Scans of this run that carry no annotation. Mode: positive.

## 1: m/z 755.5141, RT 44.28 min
337.3100 / 56, 339.3621 / 24, 419.3275 / 10, 555.4702 / 6, 569.3952 / 6, 583.5931 / 7, 601.4972 / 6, 657.0824 / 5, 658.6410 / 4, 663.5929 / 11, 681.5179 / 31, 682.4343 / 4, 695.4507 / 17, 696.5269 / 33, 697.5640 / 4, 719.5759 / 6, 736.8022 / 7, 737.5554 / 100

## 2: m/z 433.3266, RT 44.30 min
98.9831 / 100, 100.0564 / 2, 149.0215 / 30, 208.9504 / 15, 210.9476 / 21, 212.9459 / 2, 245.8002 / 1, 320.9154 / 2, 328.1634 / 1, 328.1965 / 1, 348.3786 / 2, 371.4238 / 2, 417.0972 / 2, 419.4328 / 2

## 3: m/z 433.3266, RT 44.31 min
85.0486 / 9, 99.1184 / 5, 127.0286 / 20, 141.0305 / 25, 148.9507 / 4, 208.9792 / 5, 211.0323 / 9, 275.0207 / 61, 289.0519 / 45, 293.1597 / 11, 307.2342 / 11, 318.9721 / 13, 320.8604 / 100, 321.8820 / 5, 322.8751 / 65, 377.2621 / 3, 415.2812 / 4, 416.3114 / 4

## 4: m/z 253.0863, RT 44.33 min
97.0881 / 3, 139.1423 / 3, 151.0158 / 4, 152.9911 / 2, 169.1341 / 9, 175.1513 / 5, 179.1145 / 3, 192.9943 / 42, 194.9831 / 100, 197.2468 / 6, 207.2418 / 18, 209.1465 / 4, 211.0020 / 70, 211.8703 / 3, 217.1357 / 11, 225.1464 / 6, 235.1838 / 77, 236.2066 / 7

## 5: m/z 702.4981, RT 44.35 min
184.0242 / 100, 219.1682 / 3, 220.0054 / 3, 306.1633 / 4, 339.2711 / 2, 346.1281 / 2, 364.2443 / 11, 468.2736 / 2, 484.2248 / 27, 503.4036 / 10, 519.5446 / 2, 524.3558 / 9, 643.4428 / 5, 644.4980 / 3, 646.4218 / 3, 661.3915 / 2, 684.5408 / 9, 685.4255 / 7

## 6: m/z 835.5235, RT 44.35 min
103.1375 / 5, 123.0624 / 4, 125.8292 / 4, 142.9470 / 6, 184.0714 / 51, 185.0757 / 6, 207.9957 / 9, 292.0074 / 5, 333.9649 / 5, 354.2979 / 4, 464.2224 / 5, 479.1819 / 12, 652.5892 / 16, 748.4861 / 100, 818.5953 / 6

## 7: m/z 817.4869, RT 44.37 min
124.9360 / 12, 142.9463 / 5, 176.9901 / 6, 184.0711 / 8, 185.0739 / 1, 198.9718 / 4, 325.2074 / 1, 327.2240 / 1, 337.2706 / 1, 339.2853 / 1, 461.1987 / 24, 463.2140 / 23, 479.2086 / 26, 481.2242 / 28, 513.2535 / 1, 535.2336 / 2, 537.2507 / 2, 817.4858 / 100

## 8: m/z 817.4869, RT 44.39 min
435.3708 / 5, 461.1863 / 94, 462.2645 / 12, 463.1852 / 100, 464.3275 / 8, 479.3103 / 12, 481.3673 / 13, 492.5746 / 3, 799.5326 / 9, 800.5132 / 4

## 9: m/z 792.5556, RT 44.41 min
184.0353 / 82, 435.1344 / 20, 436.2502 / 11, 464.2236 / 13, 532.4126 / 14, 574.4119 / 11, 595.4617 / 13, 607.5781 / 28, 609.4279 / 20, 651.7772 / 13, 660.6827 / 13, 692.4928 / 18, 705.1229 / 21, 721.4077 / 23, 722.5209 / 11, 733.5359 / 100, 774.8253 / 33, 778.0579 / 14

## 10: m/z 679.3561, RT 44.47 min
106.8813 / 6, 133.0847 / 18, 150.0637 / 5, 184.0710 / 100, 185.0753 / 11, 247.2021 / 7, 287.0148 / 5, 291.2266 / 11, 307.2591 / 24, 309.2751 / 52, 325.2698 / 11, 332.3753 / 6, 392.8752 / 5, 440.0626 / 5, 506.2322 / 5, 517.0826 / 6, 559.0864 / 6, 576.4786 / 5

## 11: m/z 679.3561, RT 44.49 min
299.2020 / 6, 305.3204 / 6, 308.3091 / 10, 309.2409 / 39, 310.2892 / 7, 437.1245 / 9, 503.1338 / 6, 505.4448 / 6, 506.3062 / 7, 549.0461 / 6, 551.6649 / 6, 605.3311 / 6, 633.3499 / 14, 643.1254 / 6, 645.4077 / 7, 647.2755 / 9, 661.4363 / 40, 662.5289 / 100

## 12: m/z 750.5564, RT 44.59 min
100.1110 / 5, 124.9978 / 1, 146.9799 / 3, 184.0711 / 100, 185.0746 / 5, 186.0752 / 2, 387.2851 / 1, 567.4321 / 2, 750.5552 / 31

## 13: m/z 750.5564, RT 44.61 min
183.9948 / 33, 184.9252 / 2, 364.4417 / 1, 478.3474 / 40, 496.3440 / 100, 497.0938 / 3, 595.3735 / 2, 609.6636 / 3, 651.2179 / 2, 690.5664 / 1, 691.5428 / 11, 732.6145 / 9, 733.3978 / 1

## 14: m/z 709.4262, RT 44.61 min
133.0847 / 6, 146.9794 / 13, 184.0711 / 83, 185.0750 / 22, 186.0750 / 8, 227.7728 / 4, 240.0822 / 5, 250.2485 / 9, 259.9088 / 4, 262.2498 / 100, 263.2528 / 20, 264.2657 / 8, 280.2591 / 7, 309.2743 / 5, 526.4546 / 21, 627.5887 / 5, 650.4446 / 9, 709.4258 / 10

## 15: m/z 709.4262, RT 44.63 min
184.0745 / 44, 185.0064 / 27, 262.1678 / 46, 263.2210 / 24, 329.1993 / 13, 390.4625 / 15, 482.4257 / 59, 483.3434 / 75, 528.5538 / 25, 530.2855 / 14, 561.3096 / 15, 589.5726 / 14, 649.4731 / 26, 650.5413 / 100, 682.3879 / 15, 690.6196 / 13, 691.5453 / 66, 692.5356 / 73

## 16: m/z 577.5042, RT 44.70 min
135.1312 / 14, 237.2118 / 22, 238.2789 / 38, 239.2134 / 12, 247.2621 / 11, 265.3190 / 50, 266.2853 / 32, 267.3141 / 12, 321.3004 / 10, 322.3528 / 15, 502.5589 / 24, 503.6003 / 15, 519.3306 / 10, 559.0580 / 11, 559.7956 / 13, 560.4829 / 33, 569.1077 / 28, 577.4984 / 100

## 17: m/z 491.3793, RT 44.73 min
155.0290 / 12, 195.1387 / 10, 333.2819 / 14, 337.2750 / 9, 341.1301 / 12, 353.2896 / 9, 403.0575 / 15, 431.3250 / 26, 433.2606 / 11, 435.2978 / 17, 445.1463 / 16, 446.0211 / 7, 448.2859 / 8, 449.2916 / 11, 456.1554 / 10, 473.3502 / 100, 474.3312 / 32, 475.1366 / 11

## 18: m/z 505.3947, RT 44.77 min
349.2465 / 8, 379.2985 / 8, 391.4034 / 9, 403.4932 / 10, 417.2345 / 7, 427.4462 / 8, 429.3541 / 9, 443.3427 / 10, 445.3990 / 19, 447.4674 / 10, 449.4470 / 9, 463.3254 / 9, 469.2741 / 8, 487.4007 / 99, 488.3069 / 44, 489.3382 / 8, 496.5607 / 21, 505.3999 / 100

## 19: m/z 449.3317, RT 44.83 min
165.0506 / 8, 289.1456 / 8, 291.0276 / 9, 295.2442 / 8, 309.2879 / 24, 329.2713 / 75, 349.0164 / 8, 363.8045 / 7, 365.3579 / 9, 389.1995 / 11, 391.4434 / 10, 392.3164 / 8, 393.1124 / 25, 396.0658 / 7, 405.9209 / 9, 413.6764 / 15, 431.3720 / 100, 432.3540 / 24

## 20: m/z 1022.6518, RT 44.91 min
463.3392 / 4, 518.5476 / 26, 536.5986 / 6, 680.7443 / 6, 842.6301 / 8, 860.7480 / 19, 879.6788 / 9, 882.5712 / 3, 901.6034 / 5, 903.5929 / 23, 904.5552 / 9, 937.4275 / 7, 938.6854 / 6, 958.5183 / 3, 959.5757 / 4, 964.7448 / 4, 1004.7142 / 100, 1005.5444 / 9

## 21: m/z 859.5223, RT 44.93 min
95.0842 / 4, 109.1004 / 4, 121.0997 / 3, 124.9985 / 6, 135.1151 / 5, 184.0710 / 100, 185.0743 / 9, 203.0498 / 6, 262.2532 / 3, 263.2534 / 3, 265.0048 / 6, 283.0154 / 97, 284.0187 / 33, 285.0200 / 20, 313.2727 / 3, 521.1481 / 4, 576.4977 / 3, 577.4991 / 9

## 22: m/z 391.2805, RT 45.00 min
111.8731 / 1, 113.1172 / 25, 148.8860 / 89, 167.0287 / 21, 213.1192 / 1, 251.0777 / 1, 261.1368 / 25, 262.1766 / 1, 275.1418 / 1, 279.0767 / 100, 307.0637 / 3, 315.3058 / 1, 347.2118 / 1, 349.2704 / 2, 352.6952 / 2, 373.3146 / 10, 374.0663 / 3

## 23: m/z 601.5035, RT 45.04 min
203.1647 / 6, 204.0784 / 11, 213.1686 / 4, 245.8911 / 4, 269.1963 / 4, 270.2015 / 4, 271.2321 / 3, 313.2054 / 54, 314.1940 / 100, 315.2456 / 44, 344.4273 / 3, 345.3733 / 5, 436.4442 / 3, 513.4362 / 4, 527.3690 / 4, 541.4384 / 3, 569.2841 / 4, 583.5745 / 12

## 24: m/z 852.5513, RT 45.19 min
262.1711 / 14, 287.2142 / 15, 532.0932 / 16, 592.6016 / 15, 634.4274 / 54, 667.6361 / 13, 732.6785 / 13, 744.8679 / 15, 752.3062 / 17, 754.8223 / 30, 764.4972 / 28, 765.5958 / 27, 793.0298 / 54, 793.7397 / 58, 796.5115 / 12, 810.4509 / 14, 822.5872 / 13, 834.7542 / 100

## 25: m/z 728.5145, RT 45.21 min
183.9726 / 100, 311.1191 / 2, 393.2515 / 2, 436.3318 / 2, 511.2865 / 2, 544.5848 / 2, 608.2143 / 2, 628.3545 / 2, 630.5092 / 2, 669.5022 / 13, 670.5836 / 2, 672.5085 / 2, 673.4392 / 1, 685.4038 / 2, 687.3569 / 5, 692.3837 / 2, 710.5836 / 1

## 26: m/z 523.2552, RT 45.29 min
131.0031 / 8, 141.0122 / 3, 147.0344 / 1, 158.9812 / 100, 159.8526 / 3, 215.0694 / 50, 253.0452 / 40, 256.2544 / 2, 271.1639 / 4, 385.2995 / 2, 429.2765 / 1, 459.3804 / 2, 463.2627 / 2, 465.2546 / 5, 467.1408 / 4, 504.3610 / 5, 505.3110 / 18, 506.2783 / 6

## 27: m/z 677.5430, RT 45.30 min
124.9986 / 1, 184.0713 / 100, 185.0748 / 28, 186.0755 / 13

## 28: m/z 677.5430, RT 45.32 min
166.0524 / 1, 184.0121 / 100, 185.0029 / 32, 185.9610 / 12, 659.6023 / 20, 660.6251 / 1

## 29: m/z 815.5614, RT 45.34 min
184.1497 / 100, 313.1335 / 36, 383.1667 / 20, 427.2435 / 12, 459.1915 / 28, 471.5522 / 20, 475.3395 / 28, 479.5296 / 16, 522.0713 / 10, 561.2182 / 38, 685.4550 / 19, 687.5272 / 19, 697.5844 / 29, 727.6063 / 20, 751.6044 / 13, 755.3885 / 19, 756.6899 / 24, 798.2985 / 93

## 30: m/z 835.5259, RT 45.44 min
184.1812 / 12, 407.3567 / 13, 417.2608 / 26, 551.4138 / 14, 553.2949 / 19, 575.7678 / 19, 652.6645 / 22, 663.6140 / 12, 669.4277 / 14, 692.5930 / 13, 716.6042 / 34, 748.6423 / 100, 757.7629 / 17, 775.5231 / 23, 776.6016 / 34, 792.8418 / 28, 805.7192 / 29, 817.7129 / 59

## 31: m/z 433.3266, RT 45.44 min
98.9832 / 100, 149.0217 / 6, 208.9506 / 24, 210.9473 / 34, 212.9440 / 3, 320.9158 / 6, 322.9122 / 5

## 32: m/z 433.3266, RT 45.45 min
99.0006 / 2, 127.1420 / 4, 141.1778 / 6, 149.0394 / 4, 208.9552 / 7, 210.8897 / 10, 212.9375 / 2, 275.1091 / 12, 289.0857 / 9, 293.2515 / 2, 307.1698 / 3, 318.9685 / 10, 320.8556 / 100, 321.9380 / 3, 322.8787 / 69, 323.9974 / 2, 415.4188 / 4, 416.2616 / 3

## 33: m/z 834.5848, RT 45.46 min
184.0749 / 5, 365.1343 / 21, 394.0372 / 19, 398.4268 / 9, 479.2048 / 16, 498.1241 / 14, 634.7636 / 21, 635.5344 / 9, 653.2703 / 14, 680.7748 / 6, 736.6229 / 11, 747.5906 / 94, 749.8580 / 11, 750.6538 / 18, 774.3724 / 18, 775.4650 / 52, 816.6067 / 100, 817.6234 / 18

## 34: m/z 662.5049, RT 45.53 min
183.9423 / 100, 349.1530 / 1, 398.4422 / 3, 424.1377 / 2, 446.4265 / 3, 486.1056 / 3, 503.7021 / 3, 508.5951 / 1, 509.5438 / 2, 527.2903 / 1, 605.1960 / 2, 615.8472 / 5, 620.6419 / 1, 626.4711 / 2, 627.4012 / 4, 644.5379 / 13, 645.3542 / 2, 653.8644 / 6

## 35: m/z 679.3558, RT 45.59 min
116.8842 / 1, 124.9984 / 2, 133.0842 / 3, 158.8830 / 1, 176.8634 / 1, 182.8163 / 2, 184.0711 / 100, 185.0744 / 38, 186.0753 / 33, 187.0788 / 10, 309.2760 / 5, 405.3005 / 2, 421.9171 / 2, 429.2110 / 1, 498.5835 / 2, 529.7756 / 2

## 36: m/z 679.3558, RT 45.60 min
184.0701 / 100, 185.0287 / 66, 186.0127 / 35, 187.2345 / 8, 255.2318 / 5, 309.3655 / 9, 423.3351 / 9, 469.4545 / 4, 473.4346 / 6, 487.2841 / 4, 533.5200 / 4, 537.0871 / 5, 620.4908 / 5, 621.3785 / 18, 660.6233 / 18, 661.4993 / 48, 662.4507 / 41, 663.8938 / 5

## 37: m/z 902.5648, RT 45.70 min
268.9764 / 4, 286.9387 / 100, 437.3208 / 5, 639.5304 / 5, 644.5251 / 3, 647.3152 / 6, 717.6221 / 7, 740.6018 / 2, 760.2322 / 4, 802.4679 / 4, 815.6110 / 3, 817.5751 / 8, 839.6027 / 4, 843.0612 / 5, 843.8822 / 3, 853.7274 / 3, 884.6453 / 13, 885.6406 / 3

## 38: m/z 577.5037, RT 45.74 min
163.1391 / 22, 237.2708 / 28, 239.2879 / 42, 240.2083 / 35, 263.1616 / 53, 265.2357 / 46, 266.3014 / 26, 319.3546 / 75, 320.2971 / 100, 321.3492 / 22, 340.3377 / 24, 341.3663 / 20, 502.5365 / 33, 503.5175 / 20, 520.5497 / 19, 559.5309 / 31, 560.4691 / 22, 568.9016 / 34

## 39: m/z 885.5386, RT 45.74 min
95.0841 / 6, 109.0995 / 4, 124.9984 / 7, 184.0711 / 100, 185.0743 / 12, 269.2216 / 3, 283.0144 / 8, 287.2341 / 4, 313.2470 / 4, 313.2730 / 4, 347.0948 / 6, 365.1033 / 4, 369.2748 / 6, 487.1531 / 3, 625.5098 / 11, 722.5404 / 7, 723.5477 / 10, 724.5685 / 4

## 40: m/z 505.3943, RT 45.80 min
121.0788 / 5, 191.1356 / 5, 250.2354 / 12, 322.2961 / 12, 323.1797 / 5, 329.0745 / 8, 371.1801 / 13, 387.0981 / 2, 393.2859 / 15, 410.2826 / 5, 417.7881 / 8, 429.6869 / 14, 442.2761 / 15, 473.2227 / 33, 475.3320 / 13, 487.4653 / 100, 488.4587 / 35, 489.8800 / 16

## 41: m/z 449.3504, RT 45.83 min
85.0391 / 15, 86.1061 / 6, 99.0957 / 19, 141.0496 / 81, 142.1117 / 58, 143.1637 / 15, 169.0325 / 6, 289.1603 / 33, 290.1420 / 78, 291.2308 / 70, 307.1855 / 23, 308.1683 / 70, 309.1628 / 100, 389.1739 / 5, 393.1204 / 12, 431.3190 / 37, 432.2511 / 8, 440.7346 / 6

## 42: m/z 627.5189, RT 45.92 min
147.1208 / 3, 201.1251 / 3, 203.1856 / 3, 204.1217 / 5, 241.1873 / 3, 265.1160 / 3, 271.2809 / 3, 339.2648 / 36, 340.3144 / 100, 341.3119 / 59, 342.1149 / 2, 345.4111 / 3, 394.3764 / 8, 421.2620 / 2, 540.9442 / 2, 553.5633 / 3, 571.5439 / 5, 609.5181 / 8

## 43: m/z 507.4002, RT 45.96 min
225.0026 / 6, 252.2513 / 8, 283.1403 / 6, 347.2648 / 8, 359.8814 / 6, 395.0844 / 16, 403.9653 / 9, 409.2860 / 8, 447.4524 / 8, 448.3168 / 18, 449.4665 / 6, 451.1895 / 6, 471.5046 / 25, 476.7463 / 9, 479.3416 / 8, 489.4503 / 100, 490.5939 / 23, 498.3596 / 18

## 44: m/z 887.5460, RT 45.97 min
102.1047 / 4, 184.0710 / 100, 185.0746 / 13, 270.2240 / 4, 283.0161 / 4, 339.2837 / 6, 344.1031 / 3, 372.9725 / 4, 375.2053 / 4, 392.1731 / 4, 454.7480 / 4, 501.3143 / 4, 568.9775 / 4, 627.5193 / 16, 795.9001 / 5

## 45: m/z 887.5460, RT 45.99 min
183.9987 / 17, 336.2410 / 7, 469.4241 / 8, 547.6401 / 8, 549.2553 / 9, 554.2656 / 7, 625.6371 / 14, 626.5629 / 27, 627.6105 / 100, 653.4800 / 5, 799.8394 / 18, 813.5950 / 6, 831.5537 / 6, 845.5531 / 10, 851.6082 / 7, 869.3234 / 11, 870.0951 / 13, 878.6462 / 11

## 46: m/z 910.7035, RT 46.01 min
184.0710 / 29, 203.0492 / 3, 265.0046 / 6, 283.0154 / 100, 284.0190 / 41, 285.0195 / 50, 286.0226 / 9, 339.2851 / 5, 340.2878 / 4, 341.2919 / 4, 626.5211 / 4, 627.5148 / 3, 628.5217 / 8, 648.4888 / 5, 649.4939 / 5, 650.5015 / 13, 680.8777 / 2, 809.3623 / 2

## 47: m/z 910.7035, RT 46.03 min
282.9866 / 18, 283.9790 / 6, 284.9778 / 10, 626.8022 / 7, 627.7170 / 4, 628.6123 / 8, 647.6526 / 11, 648.6010 / 48, 649.5575 / 34, 650.6220 / 100, 651.6389 / 5, 666.5933 / 3, 668.8187 / 5, 791.5597 / 5, 825.5730 / 3, 851.1365 / 3, 852.7521 / 3, 893.3231 / 7

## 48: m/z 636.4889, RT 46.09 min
184.0557 / 100, 283.2892 / 2, 309.0338 / 1, 394.0551 / 2, 428.3592 / 2, 490.4393 / 1, 524.2488 / 2, 525.1917 / 3, 539.2800 / 1, 581.3292 / 13, 584.5278 / 2, 592.5180 / 1, 604.2291 / 2, 618.3864 / 3, 619.2606 / 2

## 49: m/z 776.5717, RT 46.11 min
184.0067 / 33, 504.3643 / 45, 520.9812 / 1, 522.3772 / 100, 589.4377 / 1, 591.5903 / 4, 717.5636 / 2, 733.9312 / 1, 758.7211 / 16, 759.6561 / 2

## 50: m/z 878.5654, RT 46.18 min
316.8629 / 14, 413.8514 / 12, 468.4326 / 18, 499.2723 / 21, 526.3356 / 22, 538.4532 / 12, 598.4505 / 22, 615.3677 / 28, 623.1536 / 16, 690.3789 / 14, 707.5469 / 21, 768.5817 / 27, 789.8788 / 12, 816.5377 / 18, 819.6724 / 100, 840.6342 / 16, 860.7717 / 48, 865.8395 / 12

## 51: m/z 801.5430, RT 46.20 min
184.0115 / 96, 219.1059 / 100, 347.6923 / 12, 481.3587 / 13, 496.4408 / 20, 527.0756 / 13, 531.2256 / 15, 553.4375 / 11, 684.5793 / 23, 704.6527 / 16, 740.6171 / 35, 741.7456 / 81, 742.5554 / 70, 745.3353 / 24, 755.8297 / 11, 778.4419 / 21, 783.7991 / 72, 784.6329 / 63

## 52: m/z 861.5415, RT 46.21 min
183.9957 / 42, 270.3230 / 31, 383.2776 / 26, 417.4353 / 27, 519.4031 / 44, 523.1779 / 97, 559.4235 / 45, 581.3115 / 42, 592.6971 / 27, 619.6173 / 55, 643.2977 / 36, 653.5364 / 48, 801.5330 / 40, 802.7114 / 38, 826.7338 / 32, 831.5388 / 29, 843.5823 / 100, 844.3691 / 53

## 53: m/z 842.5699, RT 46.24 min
262.1758 / 55, 263.1793 / 7, 463.2472 / 8, 500.4588 / 100, 502.7320 / 8, 506.5219 / 6, 518.5764 / 91, 565.4540 / 8, 622.6705 / 8, 643.5226 / 10, 657.4977 / 8, 662.5786 / 16, 671.7341 / 15, 680.6292 / 80, 744.5850 / 6, 782.6284 / 9, 783.4889 / 16, 824.3093 / 19

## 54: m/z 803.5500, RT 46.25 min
184.0052 / 27, 203.1404 / 3, 219.1620 / 100, 220.1102 / 68, 221.0638 / 13, 560.0958 / 6, 562.7714 / 3, 586.3945 / 3, 618.5836 / 5, 633.5804 / 3, 662.3553 / 3, 729.5557 / 4, 730.4862 / 17, 768.8960 / 3, 785.8447 / 47, 786.6448 / 76, 787.2877 / 6, 794.2373 / 6

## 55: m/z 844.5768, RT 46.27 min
184.0125 / 10, 222.0417 / 4, 263.3282 / 7, 500.3958 / 5, 501.5327 / 5, 502.5522 / 4, 516.5620 / 6, 650.7023 / 9, 659.6978 / 100, 672.5614 / 30, 681.6970 / 4, 702.5310 / 7, 724.6239 / 5, 746.7373 / 8, 785.5577 / 21, 788.5015 / 26, 826.8110 / 24, 827.6149 / 4

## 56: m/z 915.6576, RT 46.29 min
448.4612 / 3, 469.3468 / 100, 522.2462 / 3, 529.7073 / 3, 609.3981 / 4, 656.1427 / 2, 673.6591 / 2, 705.3950 / 3, 729.5814 / 3, 738.4333 / 5, 765.9978 / 4, 799.5739 / 5, 814.0603 / 2, 830.6539 / 4, 875.7401 / 4, 897.1968 / 6, 897.8290 / 11, 898.6678 / 4

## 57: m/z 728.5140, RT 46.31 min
184.0676 / 100, 185.0439 / 9, 282.2074 / 3, 369.1679 / 2, 461.3251 / 3, 509.2346 / 2, 510.6054 / 2, 511.3813 / 14, 545.5628 / 2, 551.5127 / 2, 630.5820 / 2, 669.5345 / 4, 672.6188 / 3, 686.6110 / 3, 687.5198 / 10, 711.4337 / 5, 712.3745 / 3, 714.5146 / 10

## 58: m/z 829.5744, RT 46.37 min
295.0027 / 40, 319.7607 / 11, 323.2118 / 10, 399.3527 / 31, 460.3258 / 15, 525.0383 / 15, 543.1177 / 40, 548.9283 / 29, 633.4814 / 16, 660.6015 / 11, 755.5233 / 21, 769.4514 / 57, 770.1768 / 26, 775.5891 / 41, 793.7933 / 100, 811.7617 / 23

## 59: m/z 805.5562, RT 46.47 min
152.0049 / 67, 167.0559 / 1, 178.0067 / 1, 184.0706 / 6, 184.8782 / 1, 190.1988 / 1, 190.9264 / 1, 194.1321 / 2, 203.1395 / 2, 219.1715 / 57, 224.8594 / 1, 233.2616 / 1, 241.1535 / 41, 261.0500 / 1, 370.1697 / 100, 382.1660 / 1, 497.2473 / 1, 588.3337 / 37

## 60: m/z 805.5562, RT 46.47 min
184.0486 / 2, 219.0835 / 1, 241.1063 / 8, 369.2837 / 1, 370.1247 / 58, 588.2986 / 100, 589.1339 / 4

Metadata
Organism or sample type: Homo sapiens
Instrument: LTQ Orbitrap Velos
Strain: Calu-3
Extract: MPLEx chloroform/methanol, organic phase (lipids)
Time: 12 h
Material: cultured lung cells, lipid extract
Method: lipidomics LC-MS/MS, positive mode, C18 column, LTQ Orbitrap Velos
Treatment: pandemic H1N1 influenza virus (Cal04)
Project: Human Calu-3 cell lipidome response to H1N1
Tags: omics, lipidomics, H7N9
MassIVE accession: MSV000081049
